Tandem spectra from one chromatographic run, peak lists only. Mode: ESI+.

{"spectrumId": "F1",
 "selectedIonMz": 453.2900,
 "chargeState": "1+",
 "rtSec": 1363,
 "mass_to_charge": [415.337, 383.228, 416.342, 435.319, 353.233, 382.227, 397.247, 411.194, 417.353, 434.341],
 "rel": [100, 48, 45, 35, 26, 21, 18, 17, 14, 12]}

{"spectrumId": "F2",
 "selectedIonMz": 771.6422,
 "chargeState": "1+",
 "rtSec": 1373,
 "mass_to_charge": [754.542, 753.480, 630.523, 673.635, 184.045, 735.674, 741.400, 736.503, 459.268, 599.581],
 "rel": [100, 57, 17, 15, 14, 14, 11, 10, 9, 9]}

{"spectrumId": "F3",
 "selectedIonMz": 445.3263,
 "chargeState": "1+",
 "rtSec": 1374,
 "mass_to_charge": [345.226, 445.326, 427.307, 429.100, 389.252, 415.318, 346.250, 288.298, 428.436],
 "rel": [100, 30, 20, 15, 15, 12, 4, 3, 3]}

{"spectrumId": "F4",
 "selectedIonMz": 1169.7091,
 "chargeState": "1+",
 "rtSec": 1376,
 "mass_to_charge": [1151.753, 698.674, 860.728, 536.497, 716.655, 302.321, 1152.798, 1151.116, 264.325, 878.783],
 "rel": [100, 54, 34, 33, 14, 14, 11, 8, 7, 5]}

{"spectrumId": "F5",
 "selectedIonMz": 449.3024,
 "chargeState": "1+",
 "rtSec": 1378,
 "mass_to_charge": [449.302, 393.213, 431.339, 413.319, 239.113, 419.301, 421.343, 432.301, 379.222, 343.259],
 "rel": [100, 89, 39, 37, 29, 21, 15, 13, 12, 12]}

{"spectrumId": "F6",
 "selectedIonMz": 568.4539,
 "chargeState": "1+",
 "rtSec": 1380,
 "mass_to_charge": [358.203, 568.459, 281.121, 195.064, 550.452, 310.183, 340.179, 551.438, 524.472, 167.054],
 "rel": [100, 50, 34, 19, 9, 3, 3, 3, 2, 2]}

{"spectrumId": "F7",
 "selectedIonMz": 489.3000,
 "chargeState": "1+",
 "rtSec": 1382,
 "mass_to_charge": [453.317, 451.288, 433.248, 400.977, 471.344, 415.241, 401.945, 472.324, 443.270, 461.315],
 "rel": [100, 83, 46, 19, 18, 6, 4, 4, 3, 2]}

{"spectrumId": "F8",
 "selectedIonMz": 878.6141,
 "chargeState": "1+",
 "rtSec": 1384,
 "mass_to_charge": [860.661, 619.571, 536.538, 878.613, 861.577, 283.017, 693.664, 791.448, 818.771, 618.455],
 "rel": [100, 37, 25, 19, 16, 11, 10, 10, 5, 5]}

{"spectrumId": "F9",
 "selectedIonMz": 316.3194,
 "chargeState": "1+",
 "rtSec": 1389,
 "mass_to_charge": [270.203, 298.275, 106.120, 297.278, 256.250, 260.120, 173.115],
 "rel": [100, 61, 45, 16, 11, 6, 5]}

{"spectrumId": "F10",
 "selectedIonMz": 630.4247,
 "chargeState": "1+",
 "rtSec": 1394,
 "mass_to_charge": [459.280, 403.221, 613.421, 172.071, 347.159, 574.380, 155.039, 459.902, 557.343, 612.613],
 "rel": [100, 49, 37, 30, 10, 9, 6, 5, 4, 4]}

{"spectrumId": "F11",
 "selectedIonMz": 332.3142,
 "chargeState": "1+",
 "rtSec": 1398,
 "mass_to_charge": [122.009, 314.256, 284.274, 299.244, 315.212, 300.257, 313.216, 276.146, 270.228, 296.226],
 "rel": [100, 87, 81, 23, 15, 15, 11, 9, 9, 9]}

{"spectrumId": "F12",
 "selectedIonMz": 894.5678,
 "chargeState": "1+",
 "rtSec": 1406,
 "mass_to_charge": [709.299, 765.369, 653.271, 747.424, 691.363, 821.417, 803.509, 597.214, 859.619, 543.379],
 "rel": [100, 85, 43, 22, 12, 8, 8, 8, 7, 5]}

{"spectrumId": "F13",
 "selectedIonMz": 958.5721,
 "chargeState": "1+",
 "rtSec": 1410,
 "mass_to_charge": [940.626, 902.665, 950.314, 885.669, 941.495, 922.784, 898.005, 949.365, 865.882, 773.623],
 "rel": [100, 58, 34, 19, 17, 16, 15, 13, 12, 12]}

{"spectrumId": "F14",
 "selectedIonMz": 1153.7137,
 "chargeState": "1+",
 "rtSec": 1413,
 "mass_to_charge": [1135.709, 1136.690, 1038.586, 844.547, 1118.722, 847.017, 682.574, 700.535, 845.677, 1117.565],
 "rel": [100, 81, 64, 52, 47, 40, 38, 32, 19, 18]}

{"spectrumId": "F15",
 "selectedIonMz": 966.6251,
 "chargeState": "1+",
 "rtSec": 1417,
 "mass_to_charge": [837.496, 893.533, 875.544, 819.503, 931.594, 949.630, 948.822, 599.415, 894.154, 671.401],
 "rel": [100, 86, 46, 32, 24, 11, 3, 3, 2, 2]}

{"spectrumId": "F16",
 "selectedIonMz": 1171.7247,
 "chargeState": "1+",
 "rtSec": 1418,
 "mass_to_charge": [556.596, 1153.877, 1155.018, 718.699, 880.594, 1017.806, 538.568, 385.358, 930.100, 1135.620],
 "rel": [100, 100, 44, 31, 30, 13, 12, 8, 8, 7]}

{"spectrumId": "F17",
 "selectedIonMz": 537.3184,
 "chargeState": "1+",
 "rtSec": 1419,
 "mass_to_charge": [269.076, 520.285, 519.516, 518.557, 191.053, 504.137, 270.129, 289.160, 439.317, 481.311],
 "rel": [100, 67, 63, 48, 24, 17, 16, 14, 14, 9]}

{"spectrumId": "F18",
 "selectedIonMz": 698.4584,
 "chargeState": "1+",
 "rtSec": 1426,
 "mass_to_charge": [625.383, 681.433, 518.499, 680.594, 536.523, 663.558, 607.468, 569.336, 520.576, 600.564],
 "rel": [100, 57, 34, 18, 13, 13, 12, 9, 4, 4]}

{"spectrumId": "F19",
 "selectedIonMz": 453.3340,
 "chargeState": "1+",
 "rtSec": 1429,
 "mass_to_charge": [367.266, 397.279, 341.214, 195.093, 435.320, 415.329, 353.233, 369.235, 416.326, 383.230],
 "rel": [100, 43, 15, 10, 8, 8, 6, 4, 4, 4]}

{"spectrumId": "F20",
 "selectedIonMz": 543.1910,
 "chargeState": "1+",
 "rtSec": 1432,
 "mass_to_charge": [525.999, 487.257, 524.468, 486.281, 169.102, 482.363, 508.332, 339.987, 270.198, 507.418],
 "rel": [100, 20, 8, 8, 7, 7, 7, 5, 5, 5]}

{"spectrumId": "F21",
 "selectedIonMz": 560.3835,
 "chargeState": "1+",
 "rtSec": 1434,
 "mass_to_charge": [542.357, 543.366, 504.321, 419.326, 525.376, 417.304, 177.139, 551.649, 524.373, 486.418],
 "rel": [100, 79, 31, 16, 15, 11, 11, 10, 10, 9]}

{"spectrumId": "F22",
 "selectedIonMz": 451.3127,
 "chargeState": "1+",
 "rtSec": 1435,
 "mass_to_charge": [451.311, 415.319, 351.191, 381.195, 433.337, 395.236, 394.252, 421.291, 369.200, 413.301],
 "rel": [100, 31, 17, 12, 11, 10, 4, 4, 3, 3]}

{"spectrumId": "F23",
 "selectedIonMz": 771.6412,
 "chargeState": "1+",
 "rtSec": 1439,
 "mass_to_charge": [753.525, 754.530, 459.284, 460.250, 433.291, 735.545, 461.231, 432.238, 184.075, 431.261],
 "rel": [100, 51, 35, 34, 30, 27, 25, 24, 21, 19]}

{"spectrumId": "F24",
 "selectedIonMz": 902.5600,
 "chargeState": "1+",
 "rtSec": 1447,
 "mass_to_charge": [884.658, 885.606, 846.596, 685.489, 866.556, 717.489, 357.336, 761.517, 585.489, 842.612],
 "rel": [100, 33, 18, 18, 15, 13, 11, 11, 8, 7]}

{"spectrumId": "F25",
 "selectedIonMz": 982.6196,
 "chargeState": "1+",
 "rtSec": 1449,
 "mass_to_charge": [853.513, 909.522, 835.480, 891.547, 947.691, 965.659, 671.484, 964.715, 852.881, 771.421],
 "rel": [100, 51, 46, 44, 34, 23, 11, 7, 5, 4]}

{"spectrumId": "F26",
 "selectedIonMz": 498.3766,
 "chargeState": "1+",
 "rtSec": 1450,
 "mass_to_charge": [480.381, 498.374, 298.271, 442.268, 481.369, 479.488, 288.157, 441.255, 270.173, 316.265],
 "rel": [100, 96, 48, 20, 19, 8, 8, 7, 6, 4]}

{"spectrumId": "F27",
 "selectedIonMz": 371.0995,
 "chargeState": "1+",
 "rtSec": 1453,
 "mass_to_charge": [314.186, 285.008, 315.190, 355.068, 355.225, 299.163, 91.057, 356.229, 258.124, 268.977],
 "rel": [100, 69, 40, 28, 21, 10, 10, 10, 9, 6]}

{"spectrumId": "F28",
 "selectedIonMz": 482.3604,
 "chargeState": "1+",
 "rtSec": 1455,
 "mass_to_charge": [465.330, 464.311, 409.264, 259.126, 426.279, 341.279],
 "rel": [100, 24, 11, 7, 5, 2]}

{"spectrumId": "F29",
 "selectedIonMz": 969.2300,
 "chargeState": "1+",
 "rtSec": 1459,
 "mass_to_charge": [595.232, 594.219, 613.202, 952.165, 339.964, 612.204, 340.989],
 "rel": [100, 38, 13, 11, 7, 6, 2]}

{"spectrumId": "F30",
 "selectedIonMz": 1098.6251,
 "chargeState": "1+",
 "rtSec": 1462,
 "mass_to_charge": [833.504, 857.507, 549.354, 289.162, 909.598, 983.637, 793.458, 1081.640, 573.346, 741.438],
 "rel": [100, 37, 30, 12, 10, 8, 8, 7, 7, 4]}

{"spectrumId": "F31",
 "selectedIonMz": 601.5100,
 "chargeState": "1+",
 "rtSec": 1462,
 "mass_to_charge": [314.217, 315.226, 313.241, 270.177, 269.164, 601.505, 203.100, 204.116, 271.172, 583.409],
 "rel": [100, 59, 57, 7, 5, 4, 4, 4, 4, 3]}

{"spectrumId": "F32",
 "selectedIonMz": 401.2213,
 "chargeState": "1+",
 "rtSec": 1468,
 "mass_to_charge": [345.135, 383.298, 345.811, 270.245],
 "rel": [100, 8, 4, 3]}

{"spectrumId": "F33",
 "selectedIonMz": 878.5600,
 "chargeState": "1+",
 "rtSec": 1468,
 "mass_to_charge": [860.607, 861.658, 510.393, 712.528, 842.686, 844.646, 749.561, 594.387, 599.661, 693.673],
 "rel": [100, 46, 29, 26, 24, 21, 18, 16, 16, 16]}

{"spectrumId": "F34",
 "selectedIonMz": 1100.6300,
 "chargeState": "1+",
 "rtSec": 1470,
 "mass_to_charge": [835.512, 834.500, 859.569, 550.328, 1083.750, 858.544, 985.563, 289.151, 549.360, 833.557],
 "rel": [100, 71, 46, 27, 19, 18, 16, 15, 13, 13]}

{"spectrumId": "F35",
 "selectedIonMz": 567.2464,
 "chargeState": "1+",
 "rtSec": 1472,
 "mass_to_charge": [550.134, 211.132, 321.975, 279.095, 280.085, 548.455, 550.757],
 "rel": [100, 18, 17, 9, 4, 2, 2]}

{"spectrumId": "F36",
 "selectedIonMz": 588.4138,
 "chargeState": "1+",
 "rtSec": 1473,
 "mass_to_charge": [132.049, 571.345, 570.364, 532.332, 392.340, 553.453, 579.876, 475.348, 544.307, 425.357],
 "rel": [100, 37, 21, 11, 6, 5, 4, 4, 3, 3]}

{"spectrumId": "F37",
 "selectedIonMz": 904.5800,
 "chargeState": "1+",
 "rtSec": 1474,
 "mass_to_charge": [886.722, 286.915, 887.804, 844.755, 644.574, 646.490, 288.017, 868.832, 830.744, 719.650],
 "rel": [100, 62, 49, 24, 18, 16, 13, 10, 10, 8]}

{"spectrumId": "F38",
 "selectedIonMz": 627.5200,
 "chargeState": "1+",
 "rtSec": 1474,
 "mass_to_charge": [341.265, 340.254, 339.262, 269.170, 270.167, 203.106, 370.224, 314.231, 313.210, 609.273],
 "rel": [100, 95, 61, 9, 6, 6, 5, 5, 4, 4]}

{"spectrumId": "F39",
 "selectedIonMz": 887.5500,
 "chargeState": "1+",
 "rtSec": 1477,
 "mass_to_charge": [627.537, 626.560, 625.552, 869.590, 370.318, 369.346, 628.476, 371.289],
 "rel": [100, 28, 19, 14, 4, 3, 2, 2]}

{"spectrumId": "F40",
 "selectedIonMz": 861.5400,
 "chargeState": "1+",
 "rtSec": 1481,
 "mass_to_charge": [601.531, 843.557, 600.554, 599.432, 676.678, 832.664, 844.586, 825.653, 658.481, 537.395],
 "rel": [100, 48, 29, 21, 10, 7, 7, 7, 5, 4]}

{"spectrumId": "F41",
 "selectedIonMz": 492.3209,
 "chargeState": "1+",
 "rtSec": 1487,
 "mass_to_charge": [475.295, 474.368, 436.252, 270.252, 338.307, 435.250, 476.015, 418.269, 473.464, 210.141],
 "rel": [100, 72, 37, 19, 12, 7, 5, 4, 4, 4]}

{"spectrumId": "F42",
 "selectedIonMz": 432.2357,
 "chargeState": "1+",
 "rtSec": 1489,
 "mass_to_charge": [415.222, 414.294, 311.308, 299.277, 320.895, 376.239, 322.901, 343.969, 375.223, 361.228],
 "rel": [100, 53, 27, 24, 22, 17, 13, 10, 10, 8]}

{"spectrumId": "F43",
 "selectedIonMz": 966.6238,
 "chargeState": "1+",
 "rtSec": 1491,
 "mass_to_charge": [819.505, 837.544, 781.388, 841.592, 931.637, 897.638, 763.435, 545.273, 875.634, 859.554],
 "rel": [100, 83, 80, 60, 59, 57, 44, 42, 37, 36]}

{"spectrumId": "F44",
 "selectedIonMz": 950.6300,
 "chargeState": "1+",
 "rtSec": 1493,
 "mass_to_charge": [933.725, 932.650, 950.638, 690.301, 915.644, 890.715, 765.572, 475.360, 476.373, 821.471],
 "rel": [100, 24, 19, 11, 11, 11, 8, 6, 6, 6]}

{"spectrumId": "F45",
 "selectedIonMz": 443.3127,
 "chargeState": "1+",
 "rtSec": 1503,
 "mass_to_charge": [387.235, 270.236, 425.329, 271.244, 331.176, 373.161, 397.275, 386.237, 298.354, 424.395],
 "rel": [100, 39, 31, 11, 6, 6, 6, 5, 5, 5]}

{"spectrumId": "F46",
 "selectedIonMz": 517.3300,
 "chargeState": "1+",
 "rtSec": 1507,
 "mass_to_charge": [460.296, 461.259, 459.349, 404.221, 405.228, 403.237],
 "rel": [100, 38, 16, 7, 2, 2]}

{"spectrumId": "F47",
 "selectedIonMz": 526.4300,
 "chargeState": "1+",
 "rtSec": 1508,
 "mass_to_charge": [507.495, 271.276, 508.461, 270.270, 282.174, 195.105, 281.161, 272.268],
 "rel": [100, 21, 21, 17, 3, 3, 3, 2]}

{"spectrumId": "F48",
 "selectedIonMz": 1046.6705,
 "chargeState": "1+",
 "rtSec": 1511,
 "mass_to_charge": [1028.598, 1011.540, 1016.158, 1029.763, 1000.560, 972.744, 997.643, 955.799, 910.765, 286.260],
 "rel": [100, 19, 14, 12, 11, 10, 10, 10, 10, 9]}

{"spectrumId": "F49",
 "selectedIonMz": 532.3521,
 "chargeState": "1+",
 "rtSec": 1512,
 "mass_to_charge": [476.304, 475.322, 514.406, 515.315, 474.292, 513.390, 420.299, 497.375, 486.463, 477.227],
 "rel": [100, 29, 25, 21, 20, 8, 5, 5, 4, 4]}

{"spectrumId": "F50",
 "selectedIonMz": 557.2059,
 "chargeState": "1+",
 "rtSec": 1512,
 "mass_to_charge": [540.185, 183.119, 339.986, 539.552, 297.137, 538.668, 501.327, 270.247],
 "rel": [100, 15, 11, 10, 4, 3, 3, 2]}

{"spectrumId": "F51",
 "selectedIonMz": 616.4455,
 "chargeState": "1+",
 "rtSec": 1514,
 "mass_to_charge": [607.511, 598.498, 599.508, 560.405, 328.277, 581.410, 597.645, 515.350, 298.316, 329.313],
 "rel": [100, 79, 42, 35, 35, 32, 27, 25, 23, 21]}

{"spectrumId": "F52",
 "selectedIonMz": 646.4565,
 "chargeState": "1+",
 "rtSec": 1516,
 "mass_to_charge": [628.615, 590.351, 629.535, 132.093, 611.510, 437.462, 627.692, 637.968, 573.274, 503.370],
 "rel": [100, 97, 82, 67, 41, 30, 29, 23, 20, 18]}

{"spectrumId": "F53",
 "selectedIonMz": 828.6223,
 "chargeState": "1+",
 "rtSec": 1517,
 "mass_to_charge": [314.252, 629.545, 810.528, 643.657, 628.562, 811.482, 184.078, 296.363, 627.613, 687.603],
 "rel": [100, 37, 17, 12, 5, 4, 3, 3, 2, 2]}

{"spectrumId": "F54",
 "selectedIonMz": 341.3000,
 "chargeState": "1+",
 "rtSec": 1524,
 "mass_to_charge": [285.240, 267.245, 341.297, 97.090, 95.086, 109.090, 123.070, 81.093, 266.240, 249.231],
 "rel": [100, 50, 34, 24, 23, 18, 18, 17, 17, 13]}

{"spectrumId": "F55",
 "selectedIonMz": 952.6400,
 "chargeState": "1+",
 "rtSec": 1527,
 "mass_to_charge": [823.497, 767.431, 822.526, 766.450, 805.496, 711.438, 710.415, 879.557, 917.618, 749.505],
 "rel": [100, 72, 37, 36, 33, 18, 14, 14, 13, 12]}

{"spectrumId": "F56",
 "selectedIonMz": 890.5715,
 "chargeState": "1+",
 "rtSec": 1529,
 "mass_to_charge": [872.721, 834.590, 705.507, 630.600, 631.590, 548.619, 506.281, 861.670, 855.643, 609.570],
 "rel": [100, 20, 17, 16, 12, 12, 10, 10, 10, 10]}

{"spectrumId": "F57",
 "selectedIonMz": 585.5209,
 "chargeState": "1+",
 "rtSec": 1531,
 "mass_to_charge": [269.196, 298.173, 297.151, 203.144, 281.245, 287.218, 299.274, 529.338, 567.443, 271.204],
 "rel": [100, 36, 32, 27, 25, 24, 19, 15, 15, 14]}

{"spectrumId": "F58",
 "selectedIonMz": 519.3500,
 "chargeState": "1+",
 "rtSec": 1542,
 "mass_to_charge": [462.315, 463.252, 461.389, 444.310, 500.353, 445.286, 406.241, 501.351, 388.229, 443.319],
 "rel": [100, 40, 16, 13, 7, 5, 4, 3, 3, 2]}

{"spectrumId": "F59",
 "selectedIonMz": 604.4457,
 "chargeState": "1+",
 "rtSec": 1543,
 "mass_to_charge": [586.426, 265.228, 314.279, 517.375, 587.431, 315.317, 321.308, 266.208, 313.250, 529.537],
 "rel": [100, 99, 60, 40, 38, 37, 28, 25, 24, 24]}

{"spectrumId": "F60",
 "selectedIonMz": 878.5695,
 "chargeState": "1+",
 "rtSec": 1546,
 "mass_to_charge": [860.562, 861.695, 568.445, 693.544, 579.590, 646.567, 818.542, 184.054, 844.691, 834.571],
 "rel": [100, 36, 27, 24, 14, 12, 12, 12, 11, 10]}

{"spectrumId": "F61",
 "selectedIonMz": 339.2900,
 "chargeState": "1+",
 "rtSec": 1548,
 "mass_to_charge": [265.204, 247.210, 283.135, 321.269, 135.049, 121.083, 149.083, 95.082, 109.081, 81.091],
 "rel": [100, 53, 33, 26, 22, 18, 18, 17, 15, 14]}

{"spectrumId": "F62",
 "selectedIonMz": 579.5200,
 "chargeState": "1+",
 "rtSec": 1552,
 "mass_to_charge": [266.208, 265.189, 240.166, 239.170, 267.208, 322.251, 505.485, 248.190, 241.164, 523.388],
 "rel": [100, 73, 50, 46, 40, 26, 26, 22, 17, 16]}

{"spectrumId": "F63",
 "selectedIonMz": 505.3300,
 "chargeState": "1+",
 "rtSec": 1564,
 "mass_to_charge": [449.247, 448.251, 469.257, 393.178, 392.173, 461.307, 447.274],
 "rel": [100, 30, 11, 6, 4, 2, 2]}

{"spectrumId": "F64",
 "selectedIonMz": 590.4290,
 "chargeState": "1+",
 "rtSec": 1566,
 "mass_to_charge": [573.386, 476.275, 572.368, 303.123, 420.187, 475.253, 314.311, 534.442, 313.166, 419.296],
 "rel": [100, 51, 20, 17, 16, 12, 9, 9, 8, 7]}

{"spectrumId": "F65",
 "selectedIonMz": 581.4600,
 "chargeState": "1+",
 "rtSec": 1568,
 "mass_to_charge": [270.245, 271.271, 563.456, 562.483, 525.326, 337.184, 371.034, 338.174],
 "rel": [100, 44, 24, 16, 12, 7, 4, 3]}

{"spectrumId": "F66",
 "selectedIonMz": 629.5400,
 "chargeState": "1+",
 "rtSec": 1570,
 "mass_to_charge": [342.284, 341.315, 343.271, 270.200, 269.213, 203.149, 629.544, 344.249, 204.142, 396.322],
 "rel": [100, 74, 32, 6, 6, 4, 3, 3, 3, 2]}

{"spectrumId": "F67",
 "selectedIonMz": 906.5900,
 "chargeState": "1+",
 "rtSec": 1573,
 "mass_to_charge": [889.765, 888.742, 630.433, 895.069, 874.554, 850.658, 847.020, 628.743, 646.632, 667.490],
 "rel": [100, 78, 23, 21, 20, 19, 19, 14, 14, 14]}

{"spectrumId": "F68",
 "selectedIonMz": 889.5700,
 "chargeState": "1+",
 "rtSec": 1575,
 "mass_to_charge": [629.562, 628.578, 627.579, 871.599, 343.302, 341.340, 342.312, 344.247, 345.270, 269.184],
 "rel": [100, 31, 18, 9, 4, 4, 4, 3, 2, 2]}

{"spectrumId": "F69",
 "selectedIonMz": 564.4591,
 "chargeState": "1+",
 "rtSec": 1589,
 "mass_to_charge": [270.254, 546.491, 321.195, 547.453],
 "rel": [100, 54, 21, 2]}

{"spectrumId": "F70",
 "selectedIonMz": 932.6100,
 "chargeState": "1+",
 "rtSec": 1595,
 "mass_to_charge": [914.638, 286.904, 627.591, 876.634, 903.590, 915.618, 672.568, 747.528, 803.529, 785.646],
 "rel": [100, 73, 45, 39, 31, 31, 29, 29, 24, 22]}

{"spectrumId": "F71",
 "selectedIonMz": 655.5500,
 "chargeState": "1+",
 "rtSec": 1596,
 "mass_to_charge": [370.263, 341.286, 342.266, 369.259, 599.203, 171.048, 637.498, 521.376, 267.174, 213.105],
 "rel": [100, 89, 89, 72, 72, 39, 39, 38, 37, 36]}

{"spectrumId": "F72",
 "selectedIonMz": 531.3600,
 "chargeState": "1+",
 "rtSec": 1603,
 "mass_to_charge": [513.349, 475.306, 474.318, 457.301, 514.034, 473.343],
 "rel": [100, 14, 14, 9, 4, 2]}

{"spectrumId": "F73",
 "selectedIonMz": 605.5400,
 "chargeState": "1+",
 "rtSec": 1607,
 "mass_to_charge": [265.205, 267.215, 266.213, 320.251, 321.263, 531.529, 247.214, 264.188, 263.194, 549.411],
 "rel": [100, 48, 39, 30, 29, 24, 23, 23, 23, 23]}

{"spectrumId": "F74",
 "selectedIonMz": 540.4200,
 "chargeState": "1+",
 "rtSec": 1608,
 "mass_to_charge": [522.439, 270.233, 521.459, 484.353, 271.235, 523.398, 288.255, 358.257, 316.250, 344.255],
 "rel": [100, 79, 49, 39, 23, 18, 15, 9, 7, 7]}

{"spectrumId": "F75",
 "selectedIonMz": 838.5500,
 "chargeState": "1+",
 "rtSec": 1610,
 "mass_to_charge": [653.572, 627.577, 652.630, 651.593, 654.339, 820.635],
 "rel": [100, 13, 13, 8, 4, 3]}

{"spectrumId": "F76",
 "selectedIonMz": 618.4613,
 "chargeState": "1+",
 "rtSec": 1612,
 "mass_to_charge": [600.469, 531.345, 601.397, 342.323, 343.273, 265.225, 279.289, 341.257, 562.431, 335.261],
 "rel": [100, 73, 57, 42, 32, 24, 20, 17, 15, 10]}

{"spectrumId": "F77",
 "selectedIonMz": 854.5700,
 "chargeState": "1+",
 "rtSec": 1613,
 "mass_to_charge": [836.603, 655.614, 544.349, 183.995, 837.583, 669.631, 794.661, 259.173, 628.618, 818.688],
 "rel": [100, 92, 91, 48, 47, 23, 22, 19, 16, 16]}

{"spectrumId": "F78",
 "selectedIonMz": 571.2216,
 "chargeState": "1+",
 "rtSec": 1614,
 "mass_to_charge": [554.093, 197.141, 515.341, 340.011, 552.476, 562.937, 514.388],
 "rel": [100, 18, 13, 10, 6, 4, 4]}

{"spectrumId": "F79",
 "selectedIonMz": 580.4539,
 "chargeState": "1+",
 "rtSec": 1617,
 "mass_to_charge": [270.260, 562.490, 337.166, 281.107, 524.386],
 "rel": [100, 28, 9, 2, 2]}

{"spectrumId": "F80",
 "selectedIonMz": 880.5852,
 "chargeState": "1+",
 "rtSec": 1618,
 "mass_to_charge": [862.498, 793.614, 570.323, 863.584, 183.996, 621.572, 845.700, 620.746, 844.636, 579.559],
 "rel": [100, 68, 61, 31, 22, 20, 13, 11, 11, 11]}

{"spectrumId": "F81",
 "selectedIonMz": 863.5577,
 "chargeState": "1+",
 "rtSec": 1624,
 "mass_to_charge": [678.564, 845.613, 652.578, 603.555, 510.374, 511.475, 819.705, 834.638, 677.565, 649.470],
 "rel": [100, 72, 44, 30, 28, 28, 16, 13, 10, 10]}

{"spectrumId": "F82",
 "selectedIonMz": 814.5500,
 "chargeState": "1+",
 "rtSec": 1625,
 "mass_to_charge": [629.534, 628.574, 627.554, 603.544, 630.213, 796.554],
 "rel": [100, 17, 11, 5, 4, 3]}

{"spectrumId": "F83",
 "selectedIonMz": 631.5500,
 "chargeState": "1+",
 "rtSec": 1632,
 "mass_to_charge": [346.243, 345.240, 290.197, 267.209, 289.205, 347.239, 556.521, 268.221, 342.286, 163.078],
 "rel": [100, 72, 24, 23, 23, 21, 20, 19, 19, 18]}

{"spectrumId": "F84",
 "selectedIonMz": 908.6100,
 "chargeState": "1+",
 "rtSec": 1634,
 "mass_to_charge": [648.536, 890.604, 879.692, 650.542, 628.589, 835.596, 873.639, 712.478, 891.649, 649.613],
 "rel": [100, 46, 42, 40, 24, 24, 20, 18, 18, 11]}

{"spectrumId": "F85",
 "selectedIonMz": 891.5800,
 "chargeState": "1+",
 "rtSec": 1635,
 "mass_to_charge": [631.587, 873.546, 630.574, 629.577, 874.575, 862.612, 831.749, 882.297, 611.402, 706.663],
 "rel": [100, 43, 30, 20, 12, 11, 6, 6, 5, 5]}

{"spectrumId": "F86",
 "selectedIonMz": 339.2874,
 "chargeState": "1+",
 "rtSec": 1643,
 "mass_to_charge": [339.291, 95.085, 121.101, 135.116, 97.101, 109.101, 149.132, 283.166, 111.116, 107.085],
 "rel": [100, 31, 27, 25, 24, 20, 14, 13, 10, 10]}

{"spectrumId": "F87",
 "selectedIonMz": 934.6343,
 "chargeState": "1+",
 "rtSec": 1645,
 "mass_to_charge": [749.399, 693.317, 731.467, 805.474, 899.675, 787.501, 843.616, 861.666, 637.286, 527.337],
 "rel": [100, 31, 27, 22, 15, 11, 7, 6, 6, 6]}

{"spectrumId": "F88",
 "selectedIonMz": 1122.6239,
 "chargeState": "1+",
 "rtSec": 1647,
 "mass_to_charge": [857.489, 1105.630, 573.301, 989.539, 289.106, 909.469, 1007.619, 759.514, 741.434, 609.394],
 "rel": [100, 19, 17, 12, 11, 9, 8, 8, 6, 4]}

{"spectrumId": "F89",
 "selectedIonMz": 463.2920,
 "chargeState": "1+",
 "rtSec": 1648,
 "mass_to_charge": [427.311, 363.183, 463.295, 445.308, 433.293, 407.255, 196.978, 446.234],
 "rel": [100, 71, 54, 17, 9, 9, 4, 2]}

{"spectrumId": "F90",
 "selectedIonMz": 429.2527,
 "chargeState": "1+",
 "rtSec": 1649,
 "mass_to_charge": [373.178, 341.002, 411.310, 317.121, 410.342, 298.340],
 "rel": [100, 15, 9, 4, 3, 2]}

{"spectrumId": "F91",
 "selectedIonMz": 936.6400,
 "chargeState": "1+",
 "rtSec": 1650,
 "mass_to_charge": [751.422, 750.512, 807.484, 733.439, 695.351, 676.549, 694.384, 901.692, 789.507, 732.422],
 "rel": [100, 66, 30, 26, 24, 22, 20, 19, 16, 15]}

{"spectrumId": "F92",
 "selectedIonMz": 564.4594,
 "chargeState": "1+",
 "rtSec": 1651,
 "mass_to_charge": [270.231, 546.481, 321.178, 270.882, 547.475, 382.261, 508.419],
 "rel": [100, 54, 29, 7, 5, 5, 3]}

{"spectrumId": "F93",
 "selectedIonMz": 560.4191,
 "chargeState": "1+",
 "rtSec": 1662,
 "mass_to_charge": [504.362, 542.443, 543.392, 500.519, 514.438, 417.248, 251.213, 525.469, 473.425, 524.512],
 "rel": [100, 91, 62, 23, 16, 12, 11, 10, 10, 10]}

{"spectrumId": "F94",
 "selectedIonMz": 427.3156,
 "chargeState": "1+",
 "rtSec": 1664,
 "mass_to_charge": [327.205, 409.309, 371.221, 397.301, 345.202, 381.316, 315.242, 410.293, 353.212, 408.303],
 "rel": [100, 28, 20, 16, 6, 4, 3, 3, 2, 2]}

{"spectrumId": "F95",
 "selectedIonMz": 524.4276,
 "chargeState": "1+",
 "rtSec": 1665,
 "mass_to_charge": [270.240, 524.428, 506.403, 507.361, 271.242, 281.104],
 "rel": [100, 40, 27, 7, 3, 3]}

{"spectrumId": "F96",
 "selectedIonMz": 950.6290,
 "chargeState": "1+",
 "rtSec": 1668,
 "mass_to_charge": [765.376, 709.315, 653.285, 747.486, 821.526, 691.268, 803.577, 597.299, 859.604, 766.072],
 "rel": [100, 83, 27, 21, 16, 11, 11, 5, 5, 4]}

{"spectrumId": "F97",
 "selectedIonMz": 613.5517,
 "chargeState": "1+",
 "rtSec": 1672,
 "mass_to_charge": [269.159, 327.267, 557.330, 203.093, 595.370, 287.177, 309.228, 381.362, 271.186, 253.197],
 "rel": [100, 62, 39, 35, 29, 27, 24, 17, 15, 12]}

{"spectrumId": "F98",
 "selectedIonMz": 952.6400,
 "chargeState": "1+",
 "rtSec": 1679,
 "mass_to_charge": [767.450, 711.377, 766.525, 710.390, 654.373, 749.502, 823.574, 692.466, 655.357, 934.657],
 "rel": [100, 79, 62, 60, 21, 19, 19, 18, 15, 14]}

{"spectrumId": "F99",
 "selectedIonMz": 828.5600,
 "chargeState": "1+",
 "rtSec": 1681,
 "mass_to_charge": [629.585, 628.586, 627.562, 810.630, 643.567],
 "rel": [100, 21, 12, 8, 3]}

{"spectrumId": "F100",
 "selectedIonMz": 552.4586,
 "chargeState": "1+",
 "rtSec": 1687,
 "mass_to_charge": [552.464, 298.301, 534.467, 535.473, 342.202, 316.292, 281.119, 270.246, 496.317, 195.094],
 "rel": [100, 70, 58, 21, 7, 4, 4, 3, 2, 2]}

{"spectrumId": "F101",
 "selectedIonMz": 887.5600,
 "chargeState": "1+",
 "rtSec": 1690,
 "mass_to_charge": [627.579, 282.982, 605.577, 869.579, 341.260, 343.302, 645.645, 269.149],
 "rel": [100, 47, 20, 7, 4, 4, 4, 2]}

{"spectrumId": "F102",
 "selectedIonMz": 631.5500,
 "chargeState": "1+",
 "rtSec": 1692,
 "mass_to_charge": [342.287, 341.308, 343.286, 346.259, 272.205, 345.252, 271.217, 293.256, 265.215, 613.544],
 "rel": [100, 71, 34, 12, 8, 8, 7, 6, 5, 4]}

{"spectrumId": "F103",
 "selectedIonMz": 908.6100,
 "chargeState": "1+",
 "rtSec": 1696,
 "mass_to_charge": [890.622, 648.557, 879.626, 891.525, 626.522, 852.586, 650.660, 872.653, 283.059, 712.709],
 "rel": [100, 76, 44, 22, 21, 20, 17, 12, 12, 11]}

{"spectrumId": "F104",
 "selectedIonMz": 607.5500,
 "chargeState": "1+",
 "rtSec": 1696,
 "mass_to_charge": [266.213, 265.200, 589.474, 267.222, 551.251, 268.224, 322.242, 532.540, 321.259, 247.209],
 "rel": [100, 94, 67, 59, 43, 40, 29, 26, 23, 22]}

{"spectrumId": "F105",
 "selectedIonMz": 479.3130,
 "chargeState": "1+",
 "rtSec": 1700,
 "mass_to_charge": [479.307, 423.247, 461.360, 424.173, 443.299, 433.315],
 "rel": [100, 40, 5, 1, 1, 1]}

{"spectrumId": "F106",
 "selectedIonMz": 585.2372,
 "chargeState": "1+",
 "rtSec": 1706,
 "mass_to_charge": [568.144, 211.155, 339.970],
 "rel": [100, 25, 14]}

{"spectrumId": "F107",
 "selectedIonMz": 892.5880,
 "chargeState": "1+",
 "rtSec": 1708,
 "mass_to_charge": [763.438, 707.320, 745.431, 819.447, 557.229, 501.154, 689.378, 801.497, 651.321, 857.541],
 "rel": [100, 93, 57, 56, 38, 32, 30, 30, 21, 16]}

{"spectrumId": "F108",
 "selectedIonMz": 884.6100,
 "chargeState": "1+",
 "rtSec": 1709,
 "mass_to_charge": [866.593, 624.554, 184.016, 867.650, 283.037, 856.682, 824.527, 848.596, 625.580, 510.229],
 "rel": [100, 20, 18, 16, 15, 13, 12, 11, 11, 9]}

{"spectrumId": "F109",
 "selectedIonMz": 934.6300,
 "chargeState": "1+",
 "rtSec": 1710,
 "mass_to_charge": [749.392, 693.343, 731.440, 805.489, 674.530, 899.620, 916.646, 843.637, 787.615, 637.383],
 "rel": [100, 28, 26, 24, 15, 15, 14, 9, 8, 8]}

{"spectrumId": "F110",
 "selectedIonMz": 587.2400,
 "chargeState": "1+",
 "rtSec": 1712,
 "mass_to_charge": [570.131, 211.242, 342.027, 212.116, 340.041, 341.037],
 "rel": [100, 11, 11, 6, 5, 3]}

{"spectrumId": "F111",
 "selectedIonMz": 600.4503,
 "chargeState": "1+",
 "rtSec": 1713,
 "mass_to_charge": [544.362, 313.237, 314.248, 582.289, 583.413, 543.554, 270.219, 488.290, 263.222, 269.243],
 "rel": [100, 82, 71, 27, 26, 14, 11, 7, 5, 5]}

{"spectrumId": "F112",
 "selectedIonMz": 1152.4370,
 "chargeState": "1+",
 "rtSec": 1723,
 "mass_to_charge": [1134.064, 606.599, 1117.808, 605.621, 1134.785, 286.284, 1092.959, 1135.808, 1095.862, 287.231],
 "rel": [100, 69, 51, 49, 45, 44, 43, 39, 37, 28]}

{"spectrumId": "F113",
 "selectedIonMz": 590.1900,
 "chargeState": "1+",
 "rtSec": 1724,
 "mass_to_charge": [573.397, 572.468, 571.500, 534.374, 533.460, 530.341, 449.454, 531.433, 307.281, 298.246],
 "rel": [100, 34, 14, 9, 7, 7, 7, 5, 5, 5]}

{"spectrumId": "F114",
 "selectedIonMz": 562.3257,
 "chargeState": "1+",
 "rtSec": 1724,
 "mass_to_charge": [516.318, 328.142, 506.313, 252.117, 544.453, 311.168, 206.098, 255.069, 224.125, 329.194],
 "rel": [100, 74, 65, 61, 50, 36, 33, 25, 13, 12]}

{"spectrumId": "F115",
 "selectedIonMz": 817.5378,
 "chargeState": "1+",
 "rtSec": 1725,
 "mass_to_charge": [632.579, 606.571, 799.626, 630.608, 631.621, 184.009, 800.582, 605.660, 564.365, 782.684],
 "rel": [100, 68, 31, 23, 23, 16, 12, 12, 7, 5]}

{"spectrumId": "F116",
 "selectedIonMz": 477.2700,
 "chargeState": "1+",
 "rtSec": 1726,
 "mass_to_charge": [421.238, 459.271, 420.262, 365.210, 462.419, 460.331, 341.302, 419.339, 441.391, 449.255],
 "rel": [100, 40, 22, 9, 8, 7, 6, 6, 5, 4]}

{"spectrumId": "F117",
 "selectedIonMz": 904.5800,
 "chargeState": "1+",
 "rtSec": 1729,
 "mass_to_charge": [886.745, 887.713, 298.998, 644.609, 868.640, 858.100, 603.258, 786.544, 872.532, 719.478],
 "rel": [100, 70, 56, 41, 27, 16, 16, 15, 14, 12]}

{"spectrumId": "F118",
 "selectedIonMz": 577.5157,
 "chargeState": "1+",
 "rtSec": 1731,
 "mass_to_charge": [577.521, 265.193, 239.165, 321.237, 503.466, 247.186, 237.167, 559.481, 521.385, 135.035],
 "rel": [100, 44, 24, 15, 10, 9, 7, 6, 5, 4]}

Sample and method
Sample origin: Homo sapiens
Instrument: LTQ Orbitrap Velos
Study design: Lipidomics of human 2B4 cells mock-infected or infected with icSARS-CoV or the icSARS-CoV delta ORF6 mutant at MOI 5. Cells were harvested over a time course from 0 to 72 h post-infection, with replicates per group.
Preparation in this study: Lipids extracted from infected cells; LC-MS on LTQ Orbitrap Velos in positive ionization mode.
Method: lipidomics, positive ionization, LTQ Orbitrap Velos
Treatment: icSARS-CoV infection
Strain: 2B4
Material: cells
Time: 24 h post-infection
Dose: MOI 5
Data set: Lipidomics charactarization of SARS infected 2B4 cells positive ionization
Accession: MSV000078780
